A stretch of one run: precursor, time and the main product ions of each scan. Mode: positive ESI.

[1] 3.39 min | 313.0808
moz = [132.093, 137.059, 137.135, 138.146, 144.004, 153.089, 153.143, 161.098, 171.137, 191.077, 200.123, 211.139, 230.960, 236.128, 239.076, 260.745, 268.182, 277.186, 296.217, 296.272, 311.219, 311.255]
ab = [362, 723, 377, 416, 392, 369, 369, 385, 369, 377, 523, 738, 439, 631, 469, 508, 392, 1000, 693, 377, 947, 716]

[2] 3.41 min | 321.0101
moz = [132.963, 133.062, 142.126, 188.054, 188.131, 190.050, 199.035, 205.084, 209.148, 210.147, 236.110, 241.999, 249.191, 258.193, 288.128, 290.185, 292.097, 301.129, 303.139, 303.686, 319.147, 319.228]
ab = [560, 495, 560, 660, 517, 495, 538, 517, 759, 528, 528, 671, 549, 560, 671, 682, 495, 583, 615, 462, 901, 1000]

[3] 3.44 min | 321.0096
moz = [93.037, 104.072, 109.065, 150.082, 157.104, 183.956, 197.046, 204.064, 205.076, 209.154, 235.071, 236.100, 237.064, 262.086, 270.118, 284.101, 286.990, 298.045, 301.173, 319.150, 319.178, 319.224]
ab = [210, 206, 210, 214, 202, 214, 238, 218, 310, 234, 210, 230, 206, 226, 246, 238, 254, 234, 206, 306, 411, 1000]

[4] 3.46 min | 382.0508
moz = [95.086, 124.042, 168.101, 207.028, 213.111, 227.139, 233.152, 243.096, 246.193, 261.199, 267.088, 279.097, 283.186, 296.086, 296.768, 305.166, 313.239, 318.238, 323.132, 324.246, 361.194, 379.247]
ab = [166, 272, 166, 202, 172, 172, 185, 169, 199, 275, 169, 212, 205, 169, 169, 315, 410, 1000, 179, 166, 166, 321]

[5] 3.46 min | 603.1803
moz = [117.050, 217.104, 243.105, 256.052, 263.115, 264.263, 299.139, 313.236, 314.238, 317.214, 325.106, 425.212, 452.279, 455.276, 460.676, 520.166, 542.367, 561.188, 571.336, 586.154, 600.333, 601.362]
ab = [82, 77, 81, 94, 82, 89, 91, 1000, 259, 99, 77, 81, 79, 104, 86, 81, 87, 87, 94, 89, 79, 99]

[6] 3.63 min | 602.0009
moz = [125.064, 128.950, 135.046, 197.088, 219.142, 262.090, 274.144, 291.221, 296.091, 307.193, 327.019, 343.393, 346.122, 409.023, 417.154, 445.256, 475.194, 480.251, 489.206, 530.238, 531.242, 582.370]
ab = [364, 372, 457, 457, 535, 364, 411, 465, 388, 395, 380, 426, 814, 388, 512, 465, 527, 403, 752, 1000, 907, 372]

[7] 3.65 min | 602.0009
moz = [201.132, 201.858, 338.114, 338.275, 346.119, 373.123, 373.166, 382.153, 416.175, 417.156, 421.189, 446.214, 481.314, 487.310, 489.220, 530.243, 531.241, 531.637, 532.246, 546.235, 574.300, 599.356]
ab = [88, 103, 100, 140, 105, 86, 105, 88, 149, 330, 142, 122, 98, 96, 125, 1000, 316, 90, 205, 113, 137, 122]

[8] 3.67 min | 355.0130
moz = [123.119, 129.070, 135.117, 200.117, 200.160, 209.937, 210.072, 213.079, 232.072, 241.143, 265.146, 275.091, 276.138, 279.136, 291.031, 293.210, 295.099, 295.162, 308.107, 313.177, 320.716, 343.706]
ab = [731, 610, 878, 683, 646, 585, 646, 585, 707, 744, 744, 597, 634, 622, 610, 866, 597, 976, 671, 1000, 683, 707]

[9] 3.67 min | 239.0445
moz = [109.065, 109.105, 111.047, 121.061, 127.079, 138.060, 152.059, 153.134, 158.036, 162.975, 167.919, 178.170, 179.146, 180.147, 182.075, 193.102, 208.121, 210.078, 211.132, 214.098, 223.169, 236.955]
ab = [288, 302, 345, 360, 417, 309, 360, 360, 273, 720, 273, 352, 1000, 360, 338, 288, 317, 439, 352, 309, 453, 324]

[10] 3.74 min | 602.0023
moz = [239.160, 308.104, 315.175, 346.119, 373.163, 416.175, 417.156, 418.159, 421.187, 422.192, 423.181, 433.158, 445.224, 446.224, 489.215, 530.239, 531.241, 532.241, 546.233, 574.302, 575.307, 599.289]
ab = [40, 60, 41, 84, 65, 53, 281, 92, 109, 63, 34, 51, 40, 36, 93, 1000, 423, 177, 104, 98, 43, 61]

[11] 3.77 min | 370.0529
moz = [97.967, 105.072, 111.116, 128.982, 148.122, 151.079, 166.131, 177.109, 187.147, 227.259, 239.164, 248.112, 252.103, 271.173, 280.101, 290.206, 291.158, 328.096, 350.279, 367.239, 368.188, 368.223]
ab = [460, 520, 450, 570, 450, 500, 450, 450, 500, 630, 470, 450, 450, 450, 450, 580, 450, 440, 750, 490, 1000, 450]

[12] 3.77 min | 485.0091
moz = [134.095, 137.103, 141.126, 151.096, 163.080, 164.109, 166.087, 239.159, 267.153, 273.141, 281.259, 282.265, 309.149, 346.208, 351.298, 373.283, 374.200, 374.283, 388.243, 447.123, 483.230, 483.300]
ab = [275, 265, 265, 265, 290, 325, 295, 390, 410, 430, 390, 420, 285, 275, 365, 1000, 415, 390, 415, 300, 320, 335]

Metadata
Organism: Cyanobacteria
Mass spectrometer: maXis
Preparation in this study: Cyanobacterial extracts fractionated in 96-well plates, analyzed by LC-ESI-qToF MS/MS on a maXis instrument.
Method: LC-ESI-qToF MS/MS, maXis
Title: Cyanobacteria
